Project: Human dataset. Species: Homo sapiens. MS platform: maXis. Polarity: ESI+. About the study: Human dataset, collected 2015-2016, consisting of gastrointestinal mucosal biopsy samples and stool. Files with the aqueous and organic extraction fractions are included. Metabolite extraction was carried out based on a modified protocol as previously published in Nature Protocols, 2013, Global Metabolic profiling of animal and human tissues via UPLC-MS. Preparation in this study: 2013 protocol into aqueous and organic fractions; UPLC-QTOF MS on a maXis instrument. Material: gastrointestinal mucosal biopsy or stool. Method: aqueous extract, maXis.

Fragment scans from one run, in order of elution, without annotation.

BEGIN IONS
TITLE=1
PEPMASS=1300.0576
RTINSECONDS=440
120.079 703
136.076 999
204.133 486
235.019 549
522.126 432
631.344 730
794.406 929
907.487 688
1020.569 502
1091.605 458
END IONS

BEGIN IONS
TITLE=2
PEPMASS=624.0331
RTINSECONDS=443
331.951 25
393.970 32
415.971 26
455.986 30
475.992 32
477.989 48
540.005 126
558.014 41
622.029 999
624.033 26
END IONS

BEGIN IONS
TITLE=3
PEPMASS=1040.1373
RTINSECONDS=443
110.070 546
120.081 999
129.103 610
136.075 771
204.136 608
235.018 490
244.091 464
284.196 490
447.096 457
907.494 576
END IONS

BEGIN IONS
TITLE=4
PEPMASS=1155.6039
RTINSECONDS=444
120.081 985
129.101 618
136.076 914
183.149 656
235.021 631
317.218 999
794.402 641
795.401 490
907.484 513
1020.564 627
END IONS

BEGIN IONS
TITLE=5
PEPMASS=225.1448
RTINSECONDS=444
113.963 244
121.028 232
128.896 160
149.023 999
150.023 172
172.950 156
179.090 163
183.897 184
196.004 160
207.136 156
END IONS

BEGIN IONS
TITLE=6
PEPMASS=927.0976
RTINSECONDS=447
102.057 387
120.081 708
129.102 999
136.075 629
183.147 437
200.101 817
201.121 399
240.097 456
243.145 717
425.208 483
END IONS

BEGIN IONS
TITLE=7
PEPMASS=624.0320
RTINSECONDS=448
393.970 35
413.975 27
455.986 30
475.993 36
477.988 54
540.005 127
558.016 40
622.029 999
624.032 22
END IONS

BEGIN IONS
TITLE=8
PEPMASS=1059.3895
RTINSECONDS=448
120.082 534
129.101 999
136.073 690
183.111 494
200.102 411
200.140 472
287.131 425
652.004 654
675.688 572
977.978 442
END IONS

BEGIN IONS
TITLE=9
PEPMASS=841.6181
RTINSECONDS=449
110.071 291
120.081 848
129.101 780
136.074 999
183.149 315
221.128 362
242.148 443
315.129 310
326.171 334
794.400 275
END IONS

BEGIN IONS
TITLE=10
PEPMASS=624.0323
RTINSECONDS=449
393.968 27
455.986 25
475.992 34
477.988 44
540.005 104
558.014 37
622.029 999
END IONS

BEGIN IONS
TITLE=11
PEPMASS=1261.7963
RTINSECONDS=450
136.076 499
204.133 579
211.142 493
244.090 488
314.114 704
315.125 490
326.170 999
454.229 643
741.320 574
794.401 915
END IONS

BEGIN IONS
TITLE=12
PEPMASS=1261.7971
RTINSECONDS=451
129.101 711
136.076 523
204.132 549
314.114 936
326.170 830
454.227 999
631.340 552
741.319 458
794.404 599
907.487 712
END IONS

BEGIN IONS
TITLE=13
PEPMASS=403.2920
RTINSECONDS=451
140.997 82
152.955 106
241.043 89
254.972 84
287.956 82
309.954 86
327.980 91
341.232 124
357.255 87
403.291 999
END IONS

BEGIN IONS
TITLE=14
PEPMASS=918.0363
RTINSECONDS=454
120.080 868
129.102 565
136.075 999
183.148 490
204.135 584
215.139 385
240.131 487
244.092 640
315.128 463
794.399 613
END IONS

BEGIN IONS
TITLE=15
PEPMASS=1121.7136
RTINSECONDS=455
120.081 870
129.102 707
136.075 920
204.132 734
244.091 639
315.126 999
326.171 801
454.230 620
631.337 696
794.403 825
END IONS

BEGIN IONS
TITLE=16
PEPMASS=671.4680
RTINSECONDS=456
129.101 999
172.014 147
186.123 279
229.118 231
435.329 207
453.341 176
549.419 215
566.429 169
616.177 206
671.470 227
END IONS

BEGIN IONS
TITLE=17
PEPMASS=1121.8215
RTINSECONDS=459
120.079 756
129.103 626
136.076 999
204.133 499
244.090 517
315.127 490
326.171 667
327.181 446
794.403 555
1020.570 457
END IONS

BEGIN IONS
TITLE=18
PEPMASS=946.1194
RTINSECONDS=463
104.054 296
120.081 999
129.102 478
136.075 233
219.147 275
233.095 276
247.142 239
302.151 233
776.342 229
919.978 273
END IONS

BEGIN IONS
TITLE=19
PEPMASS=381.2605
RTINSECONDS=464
97.998 73
125.992 64
137.135 73
139.114 63
163.114 63
171.063 442
173.079 182
300.989 62
331.214 152
381.259 999
END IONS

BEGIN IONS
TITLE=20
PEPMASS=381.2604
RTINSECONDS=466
169.034 76
171.064 553
173.078 78
220.145 70
249.094 67
275.195 66
286.037 68
331.859 73
360.210 67
381.260 999
END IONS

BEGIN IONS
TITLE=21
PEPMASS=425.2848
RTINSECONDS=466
135.116 237
147.118 300
163.150 170
215.088 999
217.100 303
286.244 203
328.273 188
345.276 281
362.306 294
425.285 996
END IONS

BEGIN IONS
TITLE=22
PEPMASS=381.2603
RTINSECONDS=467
115.957 43
171.062 334
172.066 76
173.076 131
189.987 43
205.911 38
280.900 40
293.246 38
331.212 56
381.260 999
END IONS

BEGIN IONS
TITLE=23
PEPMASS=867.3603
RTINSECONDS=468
120.081 999
127.085 281
129.103 508
136.075 265
160.079 298
219.149 429
244.093 309
247.144 294
453.166 861
455.166 266
END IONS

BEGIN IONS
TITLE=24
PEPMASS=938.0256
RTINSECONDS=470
104.053 271
120.081 999
129.101 367
173.092 249
219.148 294
247.143 282
255.096 825
273.109 473
386.191 502
669.304 326
END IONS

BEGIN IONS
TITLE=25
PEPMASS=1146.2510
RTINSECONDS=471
120.080 371
255.097 999
273.107 865
358.196 311
386.191 883
515.233 583
598.266 320
616.280 268
669.307 582
687.316 322
END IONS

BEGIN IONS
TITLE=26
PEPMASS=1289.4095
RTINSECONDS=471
126.055 261
255.096 941
273.106 987
358.196 256
386.190 999
387.192 229
515.232 407
598.269 417
669.307 724
670.311 234
END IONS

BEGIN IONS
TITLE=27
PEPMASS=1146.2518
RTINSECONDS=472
120.080 655
129.102 352
243.133 296
255.097 970
273.107 745
358.196 309
386.190 999
515.232 440
598.268 323
669.307 626
END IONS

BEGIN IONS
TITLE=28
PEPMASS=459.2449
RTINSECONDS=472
91.055 122
119.086 143
158.907 115
181.052 169
185.986 119
199.013 155
264.887 120
401.676 117
416.491 117
459.246 999
END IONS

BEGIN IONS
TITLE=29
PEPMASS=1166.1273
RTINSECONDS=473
169.096 393
240.132 416
339.201 340
403.119 504
470.296 797
471.297 382
517.169 999
630.250 907
777.322 456
848.361 330
END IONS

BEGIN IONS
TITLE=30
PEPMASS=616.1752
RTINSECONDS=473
415.973 249
437.210 193
540.004 165
555.177 203
557.165 611
558.029 229
558.159 430
559.155 175
614.183 215
616.176 999
END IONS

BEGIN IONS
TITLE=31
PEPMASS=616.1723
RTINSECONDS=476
182.122 119
213.002 131
263.136 136
335.129 124
449.285 121
498.156 154
557.170 240
558.172 131
614.176 243
616.177 999
END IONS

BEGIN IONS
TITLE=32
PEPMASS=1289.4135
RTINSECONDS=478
120.081 295
129.101 258
243.134 300
255.097 999
273.107 603
372.174 301
386.191 730
515.231 325
669.307 741
1042.547 289
END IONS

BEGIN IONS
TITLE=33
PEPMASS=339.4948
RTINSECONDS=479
119.023 604
123.117 540
133.066 540
141.009 524
142.076 491
143.897 604
156.091 637
183.108 524
186.222 999
265.136 596
END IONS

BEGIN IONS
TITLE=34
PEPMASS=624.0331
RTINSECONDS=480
393.970 38
413.975 22
415.971 24
455.986 26
475.992 31
477.988 50
540.004 137
558.014 39
622.029 999
624.034 22
END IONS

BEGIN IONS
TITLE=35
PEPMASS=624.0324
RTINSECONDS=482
331.952 20
393.969 27
455.987 29
475.992 28
477.988 43
540.005 120
558.015 42
622.029 999
624.032 31
END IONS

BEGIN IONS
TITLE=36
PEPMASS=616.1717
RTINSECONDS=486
120.852 139
216.190 157
240.035 143
366.138 153
489.983 149
495.083 163
540.003 153
557.163 331
558.166 226
616.173 999
END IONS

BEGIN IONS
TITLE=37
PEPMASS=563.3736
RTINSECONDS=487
229.034 63
268.988 70
286.787 82
313.271 63
334.147 65
391.947 70
413.215 63
428.865 66
438.335 82
563.375 999
END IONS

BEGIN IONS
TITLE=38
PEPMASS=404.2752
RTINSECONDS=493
123.956 105
139.024 72
140.996 69
156.019 66
184.107 69
222.081 78
295.046 78
300.796 67
359.127 71
404.275 999
END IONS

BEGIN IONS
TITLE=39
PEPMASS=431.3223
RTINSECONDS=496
105.075 108
113.064 104
133.065 464
135.082 116
147.117 103
189.155 155
243.094 103
253.087 108
293.177 118
431.323 999
END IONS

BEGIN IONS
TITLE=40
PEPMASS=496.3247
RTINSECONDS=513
124.996 118
184.069 999
185.070 101
313.263 20
END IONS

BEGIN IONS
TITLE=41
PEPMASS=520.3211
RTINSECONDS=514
104.103 191
124.995 69
146.976 210
184.067 999
185.070 59
313.262 189
314.265 42
459.232 115
502.310 41
520.322 139
END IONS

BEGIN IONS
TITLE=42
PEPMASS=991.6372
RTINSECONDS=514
184.067 999
185.069 52
478.309 32
496.321 424
497.325 127
498.327 31
991.636 90
END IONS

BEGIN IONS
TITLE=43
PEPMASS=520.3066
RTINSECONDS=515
104.100 233
124.992 101
146.972 166
184.062 999
185.065 61
313.253 142
314.257 50
337.253 51
459.217 65
520.306 144
END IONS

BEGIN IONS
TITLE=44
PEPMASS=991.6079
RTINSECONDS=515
184.061 999
185.065 144
459.218 41
496.308 633
497.311 264
498.310 40
518.286 94
519.290 59
520.306 42
991.606 109
END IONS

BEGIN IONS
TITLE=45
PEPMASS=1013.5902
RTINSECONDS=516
104.099 190
110.065 111
146.971 189
184.061 627
326.152 104
459.219 368
496.308 330
518.286 999
519.289 342
520.307 307
END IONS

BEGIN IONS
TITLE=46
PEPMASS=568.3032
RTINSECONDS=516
104.101 442
119.075 81
124.993 108
146.975 91
184.061 999
258.092 78
283.226 73
507.213 362
550.304 78
568.303 135
END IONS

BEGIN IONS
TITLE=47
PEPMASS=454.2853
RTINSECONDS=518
109.099 20
155.007 43
216.058 21
239.231 28
282.273 157
283.275 27
313.267 999
314.270 200
315.272 23
END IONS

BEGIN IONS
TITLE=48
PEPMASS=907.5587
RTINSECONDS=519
216.058 49
282.272 55
313.267 999
314.269 195
393.230 98
436.272 263
437.275 61
454.283 999
455.286 213
456.286 43
END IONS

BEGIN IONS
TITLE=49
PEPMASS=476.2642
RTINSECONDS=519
194.998 185
313.267 479
314.269 120
353.258 80
415.212 143
431.176 83
433.222 999
434.226 229
449.185 95
476.264 95
END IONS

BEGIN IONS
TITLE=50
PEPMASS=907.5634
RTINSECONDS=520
216.059 44
282.274 59
313.268 999
314.271 197
393.233 101
436.274 219
437.276 56
454.285 790
455.287 199
456.290 36
END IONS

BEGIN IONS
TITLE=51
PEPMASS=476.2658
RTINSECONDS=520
109.101 75
195.000 168
313.267 604
314.268 83
337.269 54
353.258 105
415.214 191
433.224 999
434.228 298
476.267 105
END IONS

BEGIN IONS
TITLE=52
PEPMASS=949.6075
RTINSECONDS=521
104.106 77
184.070 200
478.320 35
496.332 999
497.334 247
498.336 37
END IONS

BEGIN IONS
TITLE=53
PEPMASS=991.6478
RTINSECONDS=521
104.105 209
184.069 348
185.071 22
478.315 94
479.318 26
496.329 999
497.330 484
498.332 64
991.647 174
END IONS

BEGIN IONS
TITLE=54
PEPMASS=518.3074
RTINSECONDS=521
104.104 270
146.978 189
184.067 44
313.264 219
314.267 39
415.210 31
459.236 999
460.238 227
461.239 37
518.307 134
END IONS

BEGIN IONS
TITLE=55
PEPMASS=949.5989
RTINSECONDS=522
104.104 92
184.068 225
478.316 41
496.326 999
497.328 239
498.330 44
END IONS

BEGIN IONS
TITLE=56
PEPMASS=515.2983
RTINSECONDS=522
104.104 371
146.977 168
180.952 31
184.068 35
313.264 282
314.268 31
415.209 31
459.235 999
460.238 100
478.314 63
END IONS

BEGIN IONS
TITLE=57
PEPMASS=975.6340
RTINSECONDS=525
104.106 114
184.072 226
478.325 37
479.329 24
496.336 999
497.339 252
498.342 42
END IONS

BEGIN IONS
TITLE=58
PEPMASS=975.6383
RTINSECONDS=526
104.107 88
184.073 197
185.076 20
459.248 21
478.329 61
496.338 999
497.341 311
498.344 49
518.316 31
END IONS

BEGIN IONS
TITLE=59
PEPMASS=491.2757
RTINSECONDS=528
95.085 114
98.981 126
104.106 124
109.105 132
155.008 266
184.073 999
246.224 116
289.040 110
313.271 164
337.274 157
END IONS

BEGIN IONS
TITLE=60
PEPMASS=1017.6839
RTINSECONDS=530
104.107 301
184.073 999
459.240 278
496.338 921
497.337 324
518.318 266
519.318 156
522.352 611
544.337 194
1017.680 170
END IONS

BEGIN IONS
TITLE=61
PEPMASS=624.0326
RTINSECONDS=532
393.970 32
455.987 32
475.992 33
477.987 51
540.005 124
558.016 45
622.029 999
END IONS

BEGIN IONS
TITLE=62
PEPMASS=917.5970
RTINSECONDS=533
266.283 123
284.294 114
339.288 999
340.291 210
420.284 121
438.296 678
439.300 153
462.296 297
480.306 910
481.309 201
END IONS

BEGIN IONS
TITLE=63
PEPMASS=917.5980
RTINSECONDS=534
266.283 189
284.295 105
308.294 86
339.289 782
340.294 181
438.296 481
439.300 162
462.296 238
480.306 999
481.310 187
END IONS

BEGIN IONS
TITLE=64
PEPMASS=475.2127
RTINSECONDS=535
136.930 184
155.010 178
177.086 155
178.086 109
228.978 123
266.282 117
308.293 182
339.218 118
339.287 999
475.208 254
END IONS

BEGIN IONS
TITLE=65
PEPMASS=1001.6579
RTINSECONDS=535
104.108 91
184.074 218
339.290 22
480.310 21
504.345 50
522.356 999
523.359 300
524.361 39
END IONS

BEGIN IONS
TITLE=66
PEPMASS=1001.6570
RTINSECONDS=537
104.107 88
184.073 195
480.343 21
504.343 37
522.355 999
523.358 262
524.361 54
END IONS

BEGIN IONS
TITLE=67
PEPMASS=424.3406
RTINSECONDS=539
109.100 112
133.101 93
144.103 92
153.127 110
155.099 93
169.028 107
211.102 104
263.246 113
341.264 89
424.340 999
END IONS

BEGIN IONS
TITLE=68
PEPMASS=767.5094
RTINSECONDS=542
104.107 142
129.101 134
226.159 68
353.186 60
431.041 65
451.711 60
502.773 72
652.399 65
696.169 59
767.511 999
END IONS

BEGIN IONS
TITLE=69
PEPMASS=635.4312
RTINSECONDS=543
183.116 20
264.030 20
365.207 19
390.139 18
392.270 22
435.257 19
453.911 19
617.077 21
622.027 20
635.433 999
END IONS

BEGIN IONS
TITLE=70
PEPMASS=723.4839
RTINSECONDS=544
157.133 51
213.080 54
320.700 53
358.134 59
365.105 55
387.689 55
464.307 66
494.367 54
532.331 56
723.485 999
END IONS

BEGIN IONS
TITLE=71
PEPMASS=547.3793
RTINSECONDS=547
184.073 122
192.959 30
326.090 30
441.206 37
457.188 26
459.213 63
475.205 30
477.228 45
486.266 32
547.380 999
END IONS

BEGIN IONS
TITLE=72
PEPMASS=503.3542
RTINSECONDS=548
104.108 30
125.001 76
166.061 45
181.026 82
184.072 97
240.098 70
292.298 26
365.303 37
475.210 27
503.354 999
END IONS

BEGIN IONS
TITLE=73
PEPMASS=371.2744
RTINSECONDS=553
100.984 85
196.971 99
208.016 93
265.939 136
280.120 106
287.973 103
296.950 95
297.997 90
308.997 94
371.276 999
END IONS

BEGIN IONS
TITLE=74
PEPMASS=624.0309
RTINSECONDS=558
393.968 30
455.986 23
475.991 32
477.987 52
540.004 116
558.014 39
622.029 999
624.032 22
END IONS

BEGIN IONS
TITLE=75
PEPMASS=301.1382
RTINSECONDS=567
118.923 410
121.012 774
136.929 481
139.029 430
154.941 666
172.952 602
184.070 999
192.954 434
210.968 491
301.137 642
END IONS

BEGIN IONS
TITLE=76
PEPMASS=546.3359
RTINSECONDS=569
104.104 308
146.976 224
184.068 155
341.293 295
342.297 86
461.252 48
487.264 999
488.267 232
489.266 70
546.336 165
END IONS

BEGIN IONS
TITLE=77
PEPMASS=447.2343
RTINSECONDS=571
95.081 94
112.995 162
134.978 492
169.020 250
176.985 103
209.012 123
313.262 636
314.266 83
337.264 133
447.234 999
END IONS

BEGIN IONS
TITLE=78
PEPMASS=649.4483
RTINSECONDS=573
99.898 36
152.054 35
184.072 61
221.123 43
330.947 37
372.170 48
375.268 39
392.884 37
482.240 35
649.447 999
END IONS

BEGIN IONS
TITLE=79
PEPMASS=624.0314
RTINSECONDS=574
393.970 30
413.975 25
455.986 28
475.991 40
477.989 54
540.004 131
541.009 21
558.014 38
622.028 999
624.032 26
END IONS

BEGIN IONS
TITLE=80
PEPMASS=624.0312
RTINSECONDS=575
393.968 29
415.971 20
455.986 21
475.992 27
477.988 48
540.004 119
558.015 36
622.028 999
END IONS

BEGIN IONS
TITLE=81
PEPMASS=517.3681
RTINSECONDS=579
103.948 69
111.072 72
184.070 112
188.923 89
228.947 98
239.960 76
240.959 95
263.898 72
362.341 116
517.368 999
END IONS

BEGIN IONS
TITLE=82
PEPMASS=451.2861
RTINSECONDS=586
113.001 573
121.103 88
135.118 95
149.135 51
169.028 975
170.031 50
187.037 105
339.293 999
340.296 258
341.299 46
END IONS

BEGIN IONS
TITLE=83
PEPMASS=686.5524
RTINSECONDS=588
155.081 23
181.166 21
250.179 137
251.186 40
283.174 21
459.360 999
460.364 386
461.370 42
END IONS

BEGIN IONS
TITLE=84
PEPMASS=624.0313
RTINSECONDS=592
393.969 26
413.975 22
415.970 24
455.985 32
475.993 27
477.988 49
540.005 119
558.015 37
622.029 999
624.033 21
END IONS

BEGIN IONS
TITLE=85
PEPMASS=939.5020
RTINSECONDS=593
194.089 130
318.177 122
339.289 452
340.292 150
361.225 122
475.207 439
489.227 999
490.232 277
907.478 327
939.504 679
END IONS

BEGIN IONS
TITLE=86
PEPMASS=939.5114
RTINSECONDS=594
249.127 165
339.295 726
471.225 284
475.215 347
489.234 738
572.187 180
657.259 154
658.259 137
675.260 163
939.510 999
END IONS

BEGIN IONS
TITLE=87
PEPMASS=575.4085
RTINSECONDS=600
142.031 102
147.083 80
189.013 119
253.071 80
277.210 82
291.217 86
363.219 86
399.667 83
557.159 82
575.411 999
END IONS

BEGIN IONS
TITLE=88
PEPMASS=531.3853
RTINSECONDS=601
142.997 68
174.074 64
206.999 69
225.224 61
234.947 75
245.994 62
358.928 70
433.205 64
475.207 135
531.385 999
END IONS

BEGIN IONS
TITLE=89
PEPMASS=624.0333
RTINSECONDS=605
393.969 30
413.975 25
415.970 26
455.986 30
475.992 30
477.987 51
540.004 124
558.014 41
622.029 999
624.032 29
END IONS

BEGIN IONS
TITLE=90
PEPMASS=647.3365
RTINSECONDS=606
124.999 114
133.089 115
155.106 107
184.072 999
185.076 176
321.109 107
321.240 134
348.285 122
419.062 122
647.338 925
END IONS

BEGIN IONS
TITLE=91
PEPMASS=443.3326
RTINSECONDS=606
98.102 64
176.987 67
194.158 66
206.122 68
234.113 65
355.219 88
380.180 74
385.364 61
441.239 158
443.334 999
END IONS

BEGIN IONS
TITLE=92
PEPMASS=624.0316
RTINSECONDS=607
393.969 25
413.974 20
455.988 21
475.992 31
477.988 53
540.005 126
558.015 42
622.028 999
624.032 21
END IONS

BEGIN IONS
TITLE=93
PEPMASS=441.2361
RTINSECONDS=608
112.999 803
150.946 347
169.027 524
176.990 511
221.081 351
245.224 360
292.069 351
319.188 429
439.238 351
441.239 999
END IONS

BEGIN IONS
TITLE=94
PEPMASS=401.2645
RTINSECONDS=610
115.964 665
131.085 411
133.100 427
145.100 424
149.131 443
169.100 484
293.225 520
311.238 919
399.304 999
401.268 487
END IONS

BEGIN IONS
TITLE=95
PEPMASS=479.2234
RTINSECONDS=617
112.998 38
127.054 34
156.963 35
189.050 35
198.048 33
205.023 33
215.016 55
219.074 38
451.218 39
479.224 999
END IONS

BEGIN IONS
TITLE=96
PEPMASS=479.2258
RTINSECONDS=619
153.945 105
156.965 133
165.024 124
172.982 100
176.997 99
192.960 106
206.114 99
339.280 172
341.113 122
479.225 999
END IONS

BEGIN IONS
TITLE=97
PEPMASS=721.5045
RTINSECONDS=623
155.020 47
184.073 201
258.962 47
323.082 51
345.229 64
448.224 54
453.246 48
489.246 50
492.217 54
721.501 999
END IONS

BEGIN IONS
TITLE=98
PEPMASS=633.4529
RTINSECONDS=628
133.087 54
268.914 53
301.139 120
302.142 56
353.262 111
356.158 60
429.853 55
498.265 55
624.818 53
633.454 999
END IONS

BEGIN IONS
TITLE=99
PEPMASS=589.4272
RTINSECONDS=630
133.086 32
145.101 32
224.946 42
240.950 48
248.999 31
284.264 35
299.966 40
496.296 34
532.154 31
589.427 999
END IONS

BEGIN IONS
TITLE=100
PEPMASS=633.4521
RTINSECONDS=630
301.139 312
302.146 159
304.259 371
304.305 97
305.262 94
345.222 82
353.266 175
489.922 81
497.255 111
633.452 999
END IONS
